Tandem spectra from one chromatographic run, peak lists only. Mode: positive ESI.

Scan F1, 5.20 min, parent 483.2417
m/z (Th) | norm. int.
--- | ---
162.1084 | 100
89.0572 | 17
133.0826 | 13
73.0270 | 11
467.3061 | 9
424.1733 | 8
124.0781 | 7
80.0526 | 6
165.0872 | 6
163.1113 | 6
102.0646 | 5
215.1398 | 5
173.1287 | 5
123.0777 | 4
177.1081 | 4
233.1485 | 4
175.1461 | 4
187.1444 | 4
455.3065 | 4
468.3097 | 4
161.1307 | 3
201.1243 | 3

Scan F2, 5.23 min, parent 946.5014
m/z (Th) | norm. int.
--- | ---
357.2757 | 100
358.2798 | 21
133.0851 | 15
89.0587 | 12
177.1103 | 7
124.0794 | 6
166.0878 | 4
146.0920 | 4
168.1055 | 4
102.0659 | 3
359.2821 | 3
221.1378 | 3
144.0752 | 3
375.2861 | 2
155.0976 | 2

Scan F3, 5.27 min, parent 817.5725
m/z (Th) | norm. int.
--- | ---
355.2593 | 100
373.2694 | 62
356.2625 | 28
374.2726 | 17
337.2489 | 4
357.2657 | 3
245.1507 | 2
375.2759 | 2
391.2796 | 2

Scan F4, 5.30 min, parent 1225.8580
m/z (Th) | norm. int.
--- | ---
373.2697 | 100
355.2595 | 60
374.2733 | 27
817.5721 | 24
356.2631 | 16
818.5764 | 12
391.2802 | 7
799.5627 | 7
819.5795 | 4
375.2766 | 4
800.5653 | 4
781.5524 | 2
357.2656 | 2

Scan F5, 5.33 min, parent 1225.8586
m/z (Th) | norm. int.
--- | ---
373.2704 | 100
355.2599 | 52
817.5731 | 24
374.2737 | 22
356.2631 | 14
818.5767 | 12
799.5635 | 7
391.2817 | 7
819.5776 | 4
800.5662 | 4
375.2790 | 3
165.0897 | 3
427.3533 | 3
781.5587 | 2

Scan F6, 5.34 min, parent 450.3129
m/z (Th) | norm. int.
--- | ---
414.2924 | 100
339.2620 | 64
201.1600 | 37
321.2516 | 36
415.2960 | 30
215.1753 | 26
158.0780 | 24
175.1447 | 19
161.1291 | 17
340.2658 | 17
147.1137 | 14
177.1241 | 14
149.1294 | 13
135.1142 | 13
189.1597 | 11
322.2555 | 11
159.1135 | 11
211.1441 | 10
133.0985 | 10
213.1593 | 9
121.0987 | 9
187.1443 | 9

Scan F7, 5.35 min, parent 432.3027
m/z (Th) | norm. int.
--- | ---
339.2626 | 100
414.2916 | 86
201.1597 | 70
321.2521 | 66
215.1754 | 42
161.1291 | 42
158.0782 | 41
159.1131 | 38
175.1450 | 37
147.1139 | 36
213.1596 | 34
149.1293 | 33
177.1237 | 31
133.0977 | 31
189.1600 | 28
121.0985 | 27
254.1967 | 26
340.2663 | 25
145.0976 | 25
119.0823 | 24
211.1452 | 23
107.0826 | 22

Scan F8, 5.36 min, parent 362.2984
m/z (Th) | norm. int.
--- | ---
362.2990 | 100
270.2379 | 72
91.0525 | 60
119.0822 | 39
271.2417 | 11
242.2074 | 9
120.0864 | 6
92.0553 | 4
95.0808 | 2
139.0034 | 2
135.1126 | 2
151.1054 | 2
123.0762 | 2
137.0934 | 2
272.2487 | 2
133.0933 | 2
199.0993 | 2
111.0774 | 2

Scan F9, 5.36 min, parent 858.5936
m/z (Th) | norm. int.
--- | ---
414.2929 | 100
432.3029 | 35
415.2963 | 28
433.3074 | 9
339.2622 | 7
355.2570 | 7
450.3137 | 6
399.3183 | 6
416.2967 | 4
373.2663 | 4
417.3278 | 4
133.0830 | 3
321.2526 | 3
177.1092 | 2
451.3162 | 2
201.1593 | 2
356.2618 | 2
381.3092 | 2
89.0577 | 2

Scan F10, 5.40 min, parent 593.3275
m/z (Th) | norm. int.
--- | ---
180.1000 | 100
303.1674 | 61
343.1624 | 15
181.1033 | 13
304.1707 | 12
344.1688 | 11
468.2450 | 10
124.0741 | 7
469.2483 | 3
345.1725 | 2

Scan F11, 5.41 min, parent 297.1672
m/z (Th) | norm. int.
--- | ---
131.0713 | 100
166.0842 | 99
180.0997 | 64
154.0738 | 38
125.0819 | 28
110.0586 | 26
126.0891 | 26
164.0687 | 22
271.1421 | 17
136.0738 | 15
179.0918 | 14
124.0715 | 13
120.0791 | 13
132.0787 | 12
140.0759 | 10
106.0636 | 10
138.0897 | 10
167.0867 | 9
285.1582 | 7
121.0861 | 7
134.0948 | 6
181.1029 | 6

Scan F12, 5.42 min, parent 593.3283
m/z (Th) | norm. int.
--- | ---
180.1003 | 100
303.1678 | 54
343.1629 | 15
181.1035 | 13
344.1691 | 11
304.1712 | 10
468.2453 | 9
124.0743 | 7
469.2485 | 3

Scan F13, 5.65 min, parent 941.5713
m/z (Th) | norm. int.
--- | ---
551.2999 | 100
552.3032 | 31
471.3440 | 15
553.3014 | 11
453.3315 | 6
472.3473 | 5

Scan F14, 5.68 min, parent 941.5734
m/z (Th) | norm. int.
--- | ---
551.3000 | 100
552.3043 | 33
471.3430 | 14
553.3025 | 10
472.3478 | 5
453.3357 | 4
554.3032 | 2

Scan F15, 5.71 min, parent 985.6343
m/z (Th) | norm. int.
--- | ---
551.2994 | 100
552.3042 | 36
453.3322 | 12
553.2996 | 11
471.3419 | 8
454.3344 | 4
472.3465 | 4

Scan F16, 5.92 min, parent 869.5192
m/z (Th) | norm. int.
--- | ---
551.3018 | 100
552.3040 | 33
235.1680 | 12
553.3039 | 9
453.3360 | 3
471.3440 | 3
189.1616 | 2
554.3049 | 2

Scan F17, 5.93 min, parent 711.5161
m/z (Th) | norm. int.
--- | ---
357.2768 | 100
358.2805 | 23
319.2259 | 21
339.2683 | 7
133.0857 | 5
359.2822 | 5
275.1982 | 4
161.1326 | 4
195.1349 | 4
181.0849 | 4
177.0881 | 4
123.0410 | 4
175.1458 | 4
197.0772 | 4
181.1207 | 4
320.2299 | 4
135.1146 | 3
243.2085 | 3
215.1777 | 3
149.1330 | 3
237.1090 | 3
177.1161 | 3

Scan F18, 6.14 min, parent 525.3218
m/z (Th) | norm. int.
--- | ---
165.0909 | 100
245.0472 | 70
123.0405 | 18
123.0806 | 14
166.0931 | 14
237.1106 | 13
246.0528 | 12
267.1207 | 12
151.0747 | 11
95.0851 | 10
181.0841 | 10
97.0645 | 9
163.0739 | 9
209.0797 | 9
121.1016 | 8
281.1357 | 8
235.1314 | 7
251.1245 | 7
223.0932 | 7
221.1150 | 7
179.1048 | 7
295.1516 | 7

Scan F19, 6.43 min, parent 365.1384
m/z (Th) | norm. int.
--- | ---
365.1382 | 100
193.0849 | 12
123.0806 | 10
193.1231 | 10
179.0696 | 9
115.0733 | 7
123.1175 | 7
133.1007 | 7
209.0799 | 7
121.0634 | 7
93.0689 | 6
181.0875 | 6
363.2473 | 6
159.1164 | 6
123.0438 | 6
363.2053 | 5
307.1497 | 5
179.1083 | 5
135.0793 | 5
165.0909 | 5
363.1787 | 5
149.0958 | 5

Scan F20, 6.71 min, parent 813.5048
m/z (Th) | norm. int.
--- | ---
471.3518 | 100
472.3550 | 33
163.0768 | 14
473.3583 | 5
341.1608 | 2

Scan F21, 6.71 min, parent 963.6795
m/z (Th) | norm. int.
--- | ---
511.3447 | 100
493.3340 | 97
494.3365 | 33
512.3482 | 32
471.3512 | 29
472.3545 | 9
963.6771 | 7
513.3514 | 6
495.3393 | 6

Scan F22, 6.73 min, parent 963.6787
m/z (Th) | norm. int.
--- | ---
493.3340 | 100
511.3453 | 98
494.3378 | 35
512.3491 | 29
471.3527 | 29
472.3562 | 8
963.6761 | 7
495.3389 | 6
513.3500 | 5

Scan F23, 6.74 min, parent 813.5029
m/z (Th) | norm. int.
--- | ---
471.3524 | 100
472.3561 | 29
163.0764 | 12
473.3603 | 5
341.1618 | 4
811.5444 | 2

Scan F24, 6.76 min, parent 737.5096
m/z (Th) | norm. int.
--- | ---
737.5103 | 100
471.3511 | 4
267.1223 | 3
472.3582 | 2
365.1392 | 2
735.4232 | 1
265.1082 | 1
133.0870 | 1
131.0726 | 1
197.0811 | 1
734.4314 | 1
271.1212 | 1
137.0582 | 1
209.0811 | 1
397.1837 | 1
177.1147 | 1
269.1034 | 1
735.9327 | 1
123.0410 | 1
265.1447 | 1
181.0840 | 1
735.4902 | 1

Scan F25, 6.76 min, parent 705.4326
m/z (Th) | norm. int.
--- | ---
705.4284 | 100
365.1405 | 50
366.1446 | 11
133.0874 | 10
471.3504 | 7
472.3555 | 5
89.0601 | 5
177.1141 | 4
247.2072 | 4
181.0844 | 3
137.0587 | 3
329.1651 | 3
237.1106 | 3
102.0676 | 3
123.0420 | 3
210.1185 | 2
166.0915 | 2
341.1645 | 2
197.0832 | 2
253.1078 | 2
165.0927 | 2
123.0803 | 2

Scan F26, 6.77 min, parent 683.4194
m/z (Th) | norm. int.
--- | ---
683.4153 | 100
471.3525 | 10
133.0861 | 8
365.1392 | 8
341.2677 | 6
177.1142 | 5
123.0428 | 4
341.1638 | 4
89.0608 | 3
366.1444 | 3
472.3536 | 3
97.0643 | 3
237.1125 | 3
193.0828 | 3
247.2098 | 3
209.0784 | 2
367.1759 | 2
181.0848 | 2
165.0953 | 2
123.0807 | 2
680.4097 | 2
195.1025 | 2

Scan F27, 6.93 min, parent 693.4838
m/z (Th) | norm. int.
--- | ---
693.4841 | 100
193.1252 | 6
690.4295 | 6
89.0604 | 6
133.0877 | 5
123.0428 | 5
177.1135 | 4
237.1102 | 4
197.0793 | 4
147.1176 | 4
691.4177 | 4
690.9279 | 4
211.1361 | 4
209.0808 | 4
255.1231 | 3
123.0817 | 3
397.1833 | 3
223.0976 | 3
181.0857 | 3
251.0878 | 3
385.1842 | 3
179.1084 | 3

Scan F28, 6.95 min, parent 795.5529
m/z (Th) | norm. int.
--- | ---
795.5517 | 100
793.5372 | 2
89.0604 | 2
123.0421 | 1
177.1148 | 1
133.0872 | 1
237.1118 | 1
181.0851 | 1
197.0815 | 1
123.0819 | 1
453.2164 | 1
457.3684 | 1
137.0598 | 1
353.1652 | 1
397.1878 | 1
253.1090 | 1
792.5916 | 1
235.1331 | 1
137.0970 | 1
221.1393 | 1
459.2224 | 1
341.1643 | 1

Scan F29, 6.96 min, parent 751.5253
m/z (Th) | norm. int.
--- | ---
751.5251 | 100
457.3722 | 6
749.5065 | 2
123.0427 | 1
123.0808 | 1
197.0807 | 1
209.0803 | 1
458.3784 | 1
181.0858 | 1
237.1125 | 1
133.0863 | 1
221.1164 | 1
97.0643 | 1
223.0959 | 1
265.1051 | 1
295.1548 | 1
749.3540 | 1
283.1184 | 1
113.0579 | 1
115.0761 | 1
323.1525 | 1
137.0582 | 1

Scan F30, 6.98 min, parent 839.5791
m/z (Th) | norm. int.
--- | ---
839.5787 | 100
133.0871 | 1
123.0447 | 1
251.1294 | 1
837.5657 | 1
457.3702 | 1
197.0807 | 1
209.0813 | 1

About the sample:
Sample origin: Homo sapiens
MS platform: maXis
Preparation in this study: Dry fecal swabs extracted with 90% ethanol, resuspended in 50% methanol; internal standards sulfonamides; C18 reverse-phase UHPLC, Bruker maXis Impact HD, positive ESI.
Extract: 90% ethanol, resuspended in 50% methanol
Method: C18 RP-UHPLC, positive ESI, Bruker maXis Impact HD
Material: feces (swab extract)
Project: feeding study
Accession: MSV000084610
